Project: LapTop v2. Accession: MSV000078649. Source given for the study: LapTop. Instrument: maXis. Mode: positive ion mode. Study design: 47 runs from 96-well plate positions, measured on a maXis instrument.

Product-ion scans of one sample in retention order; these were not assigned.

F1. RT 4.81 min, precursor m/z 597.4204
mass | Rel. Int.
595.342 | 1.00
291.118 | 0.66
595.383 | 0.55
165.089 | 0.54
209.080 | 0.52
223.070 | 0.49
231.142 | 0.48
335.225 | 0.46
305.176 | 0.45
423.206 | 0.43
263.101 | 0.43
269.133 | 0.41
137.060 | 0.40
337.206 | 0.40

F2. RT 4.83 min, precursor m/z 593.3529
mass | Rel. Int.
591.309 | 1.00
223.073 | 0.90
591.359 | 0.80
593.360 | 0.74
593.344 | 0.63
267.156 | 0.60
125.061 | 0.59
107.051 | 0.54
323.152 | 0.51
309.153 | 0.50
147.083 | 0.45
183.074 | 0.43
293.206 | 0.42
451.229 | 0.42

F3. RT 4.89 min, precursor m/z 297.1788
mass | Rel. Int.
165.070 | 1.00
129.067 | 0.53
237.088 | 0.45
219.081 | 0.43
128.062 | 0.41
211.078 | 0.35
209.097 | 0.34
191.083 | 0.34
181.065 | 0.32
183.079 | 0.32
189.071 | 0.32
179.083 | 0.31
194.073 | 0.31
190.077 | 0.30

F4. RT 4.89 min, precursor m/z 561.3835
mass | Rel. Int.
171.101 | 1.00
559.327 | 0.99
559.237 | 0.95
355.216 | 0.72
227.127 | 0.60
373.221 | 0.60
181.083 | 0.54
545.312 | 0.52
97.102 | 0.51
139.075 | 0.51
241.075 | 0.50
369.226 | 0.49
388.240 | 0.49
249.152 | 0.49

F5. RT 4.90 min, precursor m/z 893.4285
mass | Rel. Int.
177.055 | 1.00
145.028 | 0.41
117.033 | 0.24
178.058 | 0.23
355.115 | 0.18
213.118 | 0.17
411.249 | 0.17
263.130 | 0.14
137.057 | 0.14
465.261 | 0.14
179.065 | 0.14
201.054 | 0.14
131.090 | 0.13
393.259 | 0.13

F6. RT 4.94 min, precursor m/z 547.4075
mass | Rel. Int.
545.321 | 1.00
193.117 | 0.46
333.195 | 0.42
107.088 | 0.41
359.252 | 0.41
309.172 | 0.40
223.089 | 0.38
239.127 | 0.38
293.210 | 0.37
369.241 | 0.36
333.162 | 0.32
387.239 | 0.31
388.243 | 0.30
545.278 | 0.30

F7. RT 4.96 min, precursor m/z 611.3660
mass | Rel. Int.
423.201 | 1.00
211.098 | 0.71
197.080 | 0.67
227.126 | 0.55
437.210 | 0.52
115.052 | 0.45
265.135 | 0.42
157.095 | 0.41
129.072 | 0.38
375.211 | 0.38
247.105 | 0.33
608.348 | 0.33
98.103 | 0.30
609.390 | 0.30

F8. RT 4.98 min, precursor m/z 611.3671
mass | Rel. Int.
423.196 | 1.00
437.213 | 1.00
609.358 | 0.84
197.079 | 0.83
227.128 | 0.80
145.067 | 0.62
363.147 | 0.61
195.115 | 0.58
424.207 | 0.57
489.211 | 0.57
125.096 | 0.55
229.095 | 0.55
107.048 | 0.54
192.088 | 0.54

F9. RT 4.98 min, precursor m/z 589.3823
mass | Rel. Int.
401.216 | 1.00
227.127 | 0.78
397.218 | 0.65
383.206 | 0.61
213.111 | 0.53
125.098 | 0.49
335.178 | 0.46
571.321 | 0.45
415.233 | 0.44
171.105 | 0.40
153.089 | 0.38
587.335 | 0.36
107.085 | 0.36
402.221 | 0.36

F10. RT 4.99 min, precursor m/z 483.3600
mass | Rel. Int.
481.269 | 1.00
109.066 | 0.80
123.082 | 0.75
334.780 | 0.66
232.110 | 0.58
193.023 | 0.57
131.086 | 0.56
405.182 | 0.54
481.313 | 0.54
229.063 | 0.53
166.149 | 0.52
187.116 | 0.51
480.297 | 0.51
161.092 | 0.50

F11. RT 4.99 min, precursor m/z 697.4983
mass | Rel. Int.
695.322 | 1.00
175.115 | 0.87
177.046 | 0.80
509.337 | 0.79
486.249 | 0.77
459.248 | 0.73
694.374 | 0.66
684.537 | 0.60
184.072 | 0.59
405.222 | 0.58
488.237 | 0.57
491.321 | 0.55
640.293 | 0.53
213.094 | 0.51

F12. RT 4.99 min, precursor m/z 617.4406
mass | Rel. Int.
615.327 | 1.00
336.228 | 0.44
305.171 | 0.33
393.226 | 0.32
353.195 | 0.31
333.195 | 0.28
365.223 | 0.28
345.162 | 0.27
288.141 | 0.27
329.926 | 0.27
603.220 | 0.26
477.282 | 0.26
193.122 | 0.25
273.185 | 0.25

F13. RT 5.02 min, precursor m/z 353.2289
mass | Rel. Int.
351.214 | 1.00
157.062 | 0.16
146.115 | 0.15
219.139 | 0.14
194.096 | 0.14
333.204 | 0.14
231.138 | 0.14
278.183 | 0.13
319.268 | 0.12
121.104 | 0.12
274.194 | 0.12
279.202 | 0.12
257.075 | 0.12
209.052 | 0.12

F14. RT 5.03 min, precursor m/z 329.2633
mass | Rel. Int.
312.086 | 1.00
131.091 | 0.70
133.106 | 0.70
247.205 | 0.69
285.165 | 0.69
211.073 | 0.66
273.175 | 0.62
130.075 | 0.61
133.061 | 0.61
173.040 | 0.61
223.069 | 0.58
249.100 | 0.58
107.044 | 0.57
143.088 | 0.57

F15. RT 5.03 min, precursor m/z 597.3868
mass | Rel. Int.
409.220 | 1.00
595.333 | 0.82
410.231 | 0.69
437.214 | 0.67
227.126 | 0.64
227.152 | 0.54
111.077 | 0.43
171.102 | 0.40
211.094 | 0.40
594.390 | 0.38
411.227 | 0.37
125.094 | 0.37
245.131 | 0.34
595.398 | 0.34

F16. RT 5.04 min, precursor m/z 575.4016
mass | Rel. Int.
227.130 | 1.00
171.101 | 0.73
573.297 | 0.46
245.138 | 0.44
153.090 | 0.39
125.096 | 0.39
369.228 | 0.37
388.239 | 0.34
97.100 | 0.32
387.237 | 0.30
119.083 | 0.27
123.083 | 0.26
275.205 | 0.25
335.210 | 0.24

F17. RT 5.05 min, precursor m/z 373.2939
mass | Rel. Int.
268.264 | 1.00
269.267 | 0.49
259.158 | 0.21
211.205 | 0.20
131.086 | 0.19
298.828 | 0.13
149.065 | 0.12
210.940 | 0.12
342.233 | 0.11
95.062 | 0.11
199.064 | 0.11
263.265 | 0.11
270.270 | 0.11
161.191 | 0.11

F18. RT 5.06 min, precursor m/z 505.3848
mass | Rel. Int.
317.171 | 1.00
318.176 | 0.41
503.338 | 0.30
503.278 | 0.20
471.287 | 0.19
203.143 | 0.17
403.216 | 0.17
461.294 | 0.15
123.093 | 0.14
449.666 | 0.14
147.114 | 0.14
319.311 | 0.14
416.135 | 0.13
467.318 | 0.13

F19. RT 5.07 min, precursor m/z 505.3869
mass | Rel. Int.
317.174 | 1.00
503.287 | 0.40
163.111 | 0.32
503.331 | 0.31
318.176 | 0.26
99.048 | 0.25
487.329 | 0.23
149.096 | 0.22
262.724 | 0.21
216.208 | 0.18
236.093 | 0.18
259.209 | 0.17
444.784 | 0.17
226.037 | 0.17

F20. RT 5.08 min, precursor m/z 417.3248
mass | Rel. Int.
211.070 | 1.00
139.009 | 0.81
155.020 | 0.81
260.068 | 0.81
255.143 | 0.79
347.199 | 0.79
181.048 | 0.73
189.244 | 0.71
205.987 | 0.69
258.122 | 0.69
291.123 | 0.68
135.110 | 0.67
184.101 | 0.67
205.081 | 0.67

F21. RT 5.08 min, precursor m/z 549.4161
mass | Rel. Int.
547.359 | 1.00
547.289 | 0.37
205.078 | 0.23
193.120 | 0.23
363.184 | 0.22
391.194 | 0.21
211.119 | 0.19
389.222 | 0.19
361.185 | 0.19
143.085 | 0.18
342.193 | 0.18
207.113 | 0.17
135.084 | 0.17
187.110 | 0.17

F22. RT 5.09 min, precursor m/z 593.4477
mass | Rel. Int.
205.046 | 1.00
137.058 | 0.78
203.107 | 0.61
175.075 | 0.47
176.082 | 0.38
591.307 | 0.38
591.338 | 0.37
138.059 | 0.34
145.066 | 0.34
173.066 | 0.32
247.059 | 0.32
151.075 | 0.31
123.046 | 0.29
174.065 | 0.25

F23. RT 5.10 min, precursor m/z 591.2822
mass | Rel. Int.
137.059 | 1.00
205.051 | 0.70
175.074 | 0.47
589.333 | 0.33
161.062 | 0.31
189.092 | 0.31
174.065 | 0.31
159.077 | 0.26
177.057 | 0.26
589.290 | 0.26
589.408 | 0.26
203.110 | 0.25
247.061 | 0.25
138.064 | 0.25

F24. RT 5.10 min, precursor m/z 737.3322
mass | Rel. Int.
543.207 | 1.00
177.054 | 0.83
735.403 | 0.69
351.171 | 0.65
233.117 | 0.59
129.069 | 0.57
349.153 | 0.54
437.272 | 0.47
386.135 | 0.46
519.312 | 0.46
251.125 | 0.45
481.242 | 0.44
735.463 | 0.42
307.222 | 0.39

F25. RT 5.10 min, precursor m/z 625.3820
mass | Rel. Int.
437.214 | 1.00
211.094 | 0.72
227.128 | 0.40
438.219 | 0.32
415.244 | 0.28
125.094 | 0.25
441.231 | 0.22
319.155 | 0.21
207.096 | 0.17
623.352 | 0.15
517.189 | 0.14
335.211 | 0.14
228.129 | 0.13
228.182 | 0.13

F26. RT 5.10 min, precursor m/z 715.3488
mass | Rel. Int.
177.055 | 1.00
145.029 | 0.63
137.060 | 0.17
178.058 | 0.14
149.060 | 0.11
117.035 | 0.09
203.104 | 0.06
146.031 | 0.06
163.077 | 0.05
189.090 | 0.05

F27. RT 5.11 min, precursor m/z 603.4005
mass | Rel. Int.
227.127 | 1.00
397.220 | 0.64
171.101 | 0.59
415.233 | 0.47
125.095 | 0.44
153.091 | 0.33
416.236 | 0.31
245.139 | 0.29
228.134 | 0.21
567.312 | 0.20
189.110 | 0.17
379.213 | 0.16
97.099 | 0.16
585.330 | 0.16

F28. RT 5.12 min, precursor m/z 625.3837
mass | Rel. Int.
437.216 | 1.00
211.094 | 0.91
438.220 | 0.41
125.095 | 0.39
227.129 | 0.32
212.090 | 0.21
171.104 | 0.20
623.332 | 0.20
249.150 | 0.18
415.233 | 0.17
93.031 | 0.16
223.073 | 0.16
381.246 | 0.16
275.131 | 0.15

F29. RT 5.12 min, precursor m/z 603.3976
mass | Rel. Int.
227.126 | 1.00
397.224 | 0.48
415.234 | 0.41
171.102 | 0.38
125.097 | 0.32
416.245 | 0.22
603.389 | 0.22
153.090 | 0.21
189.114 | 0.19
585.325 | 0.18
107.084 | 0.14
398.228 | 0.14
601.359 | 0.14
245.139 | 0.13

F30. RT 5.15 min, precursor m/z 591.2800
mass | Rel. Int.
205.047 | 1.00
137.061 | 0.86
175.076 | 0.48
589.329 | 0.35
122.039 | 0.33
335.221 | 0.33
105.071 | 0.29
157.060 | 0.28
247.062 | 0.26
189.091 | 0.21
211.077 | 0.21
317.203 | 0.20
144.056 | 0.20
158.065 | 0.18

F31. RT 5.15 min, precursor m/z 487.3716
mass | Rel. Int.
303.164 | 1.00
145.101 | 0.73
485.291 | 0.68
304.155 | 0.62
181.088 | 0.60
187.072 | 0.56
239.053 | 0.55
244.088 | 0.55
250.086 | 0.55
337.124 | 0.53
161.130 | 0.52
185.049 | 0.51
378.134 | 0.51
142.907 | 0.50

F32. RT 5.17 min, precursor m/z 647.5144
mass | Rel. Int.
335.220 | 1.00
336.221 | 0.21
337.233 | 0.12

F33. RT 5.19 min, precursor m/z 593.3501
mass | Rel. Int.
211.076 | 1.00
239.068 | 0.68
223.076 | 0.68
575.279 | 0.47
224.079 | 0.41
198.068 | 0.36
225.089 | 0.35
137.061 | 0.30
195.086 | 0.29
265.085 | 0.28
241.084 | 0.28
249.091 | 0.26
293.123 | 0.26
263.142 | 0.25

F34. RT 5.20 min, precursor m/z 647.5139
mass | Rel. Int.
335.217 | 1.00
336.223 | 0.38
163.110 | 0.21
645.378 | 0.19
333.166 | 0.18
645.328 | 0.18
131.086 | 0.17
157.104 | 0.17
307.192 | 0.16
193.120 | 0.16
165.089 | 0.15
289.152 | 0.15
333.197 | 0.15
337.235 | 0.15

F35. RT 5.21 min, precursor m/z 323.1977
mass | Rel. Int.
133.064 | 1.00
105.070 | 0.70
103.055 | 0.64
161.060 | 0.62
176.082 | 0.52
151.077 | 0.42
145.063 | 0.37
118.038 | 0.36
115.054 | 0.35
131.050 | 0.35
129.071 | 0.35
141.075 | 0.31
146.072 | 0.29
171.078 | 0.28

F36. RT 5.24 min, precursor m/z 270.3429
mass | Rel. Int.
158.191 | 1.00
151.064 | 0.28
106.954 | 0.27
237.975 | 0.26
156.171 | 0.25
176.148 | 0.25
109.099 | 0.24
150.979 | 0.24
187.031 | 0.23
154.078 | 0.22
159.193 | 0.20
142.078 | 0.18
158.095 | 0.18
131.047 | 0.18

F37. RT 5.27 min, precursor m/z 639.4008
mass | Rel. Int.
451.229 | 1.00
639.402 | 0.91
331.186 | 0.70
581.253 | 0.59
637.395 | 0.59
636.389 | 0.56
637.383 | 0.53
286.210 | 0.50
307.169 | 0.48
563.249 | 0.47
139.112 | 0.46
163.024 | 0.46
137.044 | 0.44
153.129 | 0.44

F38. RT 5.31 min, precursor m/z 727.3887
mass | Rel. Int.
411.234 | 1.00
337.107 | 0.62
171.117 | 0.56
412.235 | 0.45
413.230 | 0.45
725.401 | 0.37
211.093 | 0.32
361.229 | 0.32
427.211 | 0.31
338.109 | 0.30
371.224 | 0.30
251.100 | 0.30
416.059 | 0.29
285.179 | 0.29

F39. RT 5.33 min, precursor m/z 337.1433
mass | Rel. Int.
105.032 | 1.00
160.990 | 0.52
147.983 | 0.37
125.049 | 0.30
267.070 | 0.29
159.112 | 0.28
137.061 | 0.28
107.055 | 0.26
180.006 | 0.25
225.114 | 0.25
107.036 | 0.24
107.084 | 0.24
146.103 | 0.24
149.064 | 0.24

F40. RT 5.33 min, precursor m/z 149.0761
mass | Rel. Int.
105.035 | 1.00
106.037 | 0.12
107.088 | 0.05
59.911 | 0.05
78.024 | 0.04
95.872 | 0.04

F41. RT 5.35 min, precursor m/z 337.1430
mass | Rel. Int.
105.034 | 1.00
179.005 | 0.44
188.140 | 0.33
104.060 | 0.30
95.050 | 0.29
160.993 | 0.29
260.151 | 0.29
150.064 | 0.27
123.049 | 0.27
202.022 | 0.26
335.181 | 0.26
108.053 | 0.26
143.040 | 0.26
181.054 | 0.26

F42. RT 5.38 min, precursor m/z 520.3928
mass | Rel. Int.
184.074 | 1.00
183.131 | 0.20
243.142 | 0.20
507.243 | 0.19
125.002 | 0.18
419.233 | 0.17
222.069 | 0.17
125.100 | 0.17
166.067 | 0.17
114.982 | 0.16
144.975 | 0.16
157.101 | 0.16
517.310 | 0.16
62.934 | 0.16

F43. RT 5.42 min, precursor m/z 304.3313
mass | Rel. Int.
212.237 | 1.00
91.055 | 0.43
213.239 | 0.19
92.059 | 0.10
169.073 | 0.06
92.878 | 0.05
68.043 | 0.05
106.074 | 0.05
154.973 | 0.05
173.149 | 0.05
47.931 | 0.05
221.089 | 0.05
89.049 | 0.04
114.037 | 0.04

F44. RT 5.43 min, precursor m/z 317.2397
mass | Rel. Int.
105.033 | 1.00
149.058 | 0.43
106.036 | 0.21
252.117 | 0.19
95.085 | 0.18
180.097 | 0.16
251.182 | 0.13
173.097 | 0.12
96.094 | 0.12
171.081 | 0.12
91.064 | 0.12
128.046 | 0.12
230.187 | 0.11
119.089 | 0.11

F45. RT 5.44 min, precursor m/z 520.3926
mass | Rel. Int.
184.073 | 1.00
124.999 | 0.33
104.107 | 0.26
166.062 | 0.10
185.075 | 0.08
147.116 | 0.07
258.115 | 0.07
502.327 | 0.05
98.985 | 0.04

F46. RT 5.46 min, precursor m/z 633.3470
mass | Rel. Int.
320.137 | 1.00
321.142 | 0.39
631.262 | 0.38
631.377 | 0.20
169.101 | 0.20
337.101 | 0.19
91.053 | 0.19
615.275 | 0.19
147.114 | 0.18
261.094 | 0.16
248.088 | 0.16
317.114 | 0.16
631.338 | 0.16
319.219 | 0.15

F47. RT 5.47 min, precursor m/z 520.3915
mass | Rel. Int.
184.072 | 1.00
125.000 | 0.21
337.268 | 0.09
309.177 | 0.09
258.102 | 0.08
193.121 | 0.07
517.307 | 0.07
502.330 | 0.06
166.061 | 0.06
104.109 | 0.06
411.350 | 0.06
121.098 | 0.06
367.244 | 0.06
227.124 | 0.06

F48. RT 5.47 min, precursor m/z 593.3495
mass | Rel. Int.
211.076 | 1.00
559.290 | 0.94
223.075 | 0.88
247.110 | 0.71
239.068 | 0.62
279.137 | 0.61
337.105 | 0.59
220.089 | 0.59
224.084 | 0.55
295.134 | 0.53
409.215 | 0.53
395.198 | 0.51
235.111 | 0.50
237.092 | 0.49

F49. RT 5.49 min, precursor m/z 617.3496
mass | Rel. Int.
617.355 | 1.00
615.301 | 0.90
307.154 | 0.77
615.350 | 0.76
415.231 | 0.69
429.221 | 0.68
63.926 | 0.58
289.093 | 0.57
381.204 | 0.55
615.252 | 0.55
280.008 | 0.54
131.091 | 0.52
133.103 | 0.50
311.142 | 0.50

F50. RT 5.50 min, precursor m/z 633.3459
mass | Rel. Int.
320.139 | 1.00
321.138 | 0.27
247.072 | 0.19
303.146 | 0.17
147.117 | 0.16
631.382 | 0.15
631.269 | 0.15
275.101 | 0.15
105.070 | 0.14
125.099 | 0.14
416.237 | 0.12
435.241 | 0.12
431.251 | 0.12
587.344 | 0.12

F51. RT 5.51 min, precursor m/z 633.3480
mass | Rel. Int.
320.140 | 1.00
247.073 | 0.71
321.140 | 0.71
631.342 | 0.56
303.137 | 0.51
105.070 | 0.45
95.048 | 0.43
184.075 | 0.41
157.102 | 0.39
169.105 | 0.39
175.155 | 0.39
321.168 | 0.38
333.202 | 0.37
615.269 | 0.32

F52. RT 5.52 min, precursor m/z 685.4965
mass | Rel. Int.
683.389 | 1.00
337.103 | 0.89
149.060 | 0.82
279.147 | 0.82
147.120 | 0.76
189.129 | 0.75
137.093 | 0.72
495.266 | 0.69
243.176 | 0.65
87.932 | 0.59
155.091 | 0.58
421.315 | 0.58
571.311 | 0.58
122.104 | 0.56

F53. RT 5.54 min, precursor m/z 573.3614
mass | Rel. Int.
313.275 | 1.00
314.277 | 0.23
155.009 | 0.16
98.983 | 0.14
417.236 | 0.08
515.361 | 0.08
239.241 | 0.08
261.111 | 0.08
171.073 | 0.07
365.123 | 0.07
290.760 | 0.07
131.093 | 0.07
314.319 | 0.07
137.056 | 0.06

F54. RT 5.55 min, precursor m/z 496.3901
mass | Rel. Int.
184.076 | 1.00
267.155 | 0.16
125.060 | 0.13
137.103 | 0.13
125.001 | 0.13
209.121 | 0.12
325.172 | 0.12
223.110 | 0.11
310.108 | 0.11
106.080 | 0.11
398.160 | 0.11
443.380 | 0.11
107.084 | 0.11
155.079 | 0.11

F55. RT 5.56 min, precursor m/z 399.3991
mass | Rel. Int.
296.295 | 1.00
297.298 | 0.34
193.087 | 0.15
305.168 | 0.11
111.085 | 0.10
351.287 | 0.10
107.088 | 0.10
298.293 | 0.10
119.084 | 0.09
187.097 | 0.09
244.072 | 0.09
283.265 | 0.09
338.165 | 0.09
165.018 | 0.09

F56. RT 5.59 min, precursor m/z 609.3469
mass | Rel. Int.
573.259 | 1.00
213.060 | 0.46
591.263 | 0.46
331.187 | 0.43
157.064 | 0.40
592.271 | 0.35
184.074 | 0.34
211.074 | 0.32
163.116 | 0.30
260.122 | 0.29
323.124 | 0.29
170.077 | 0.26
236.091 | 0.25
316.103 | 0.25

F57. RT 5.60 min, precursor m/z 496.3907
mass | Rel. Int.
184.073 | 1.00
125.000 | 0.30
104.107 | 0.20
185.076 | 0.12
127.006 | 0.07
258.113 | 0.07
478.328 | 0.06
494.324 | 0.06
313.276 | 0.06
335.194 | 0.05
259.110 | 0.05
98.985 | 0.05

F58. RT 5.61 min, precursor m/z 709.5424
mass | Rel. Int.
267.109 | 1.00
691.377 | 0.97
209.113 | 0.91
213.124 | 0.91
399.248 | 0.81
493.269 | 0.74
77.051 | 0.72
195.123 | 0.72
121.109 | 0.70
239.093 | 0.69
397.153 | 0.69
706.440 | 0.69
323.192 | 0.68
109.066 | 0.66

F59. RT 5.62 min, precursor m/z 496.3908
mass | Rel. Int.
184.073 | 1.00
125.000 | 0.36
104.107 | 0.23
166.061 | 0.10
185.076 | 0.09
478.331 | 0.08
98.984 | 0.05
313.271 | 0.05

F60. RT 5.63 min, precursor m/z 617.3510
mass | Rel. Int.
617.356 | 1.00
614.350 | 0.48
275.160 | 0.42
417.214 | 0.42
551.340 | 0.37
125.118 | 0.36
209.049 | 0.36
305.245 | 0.34
456.689 | 0.34
533.065 | 0.34
245.117 | 0.33
215.111 | 0.33
615.278 | 0.33
307.152 | 0.32
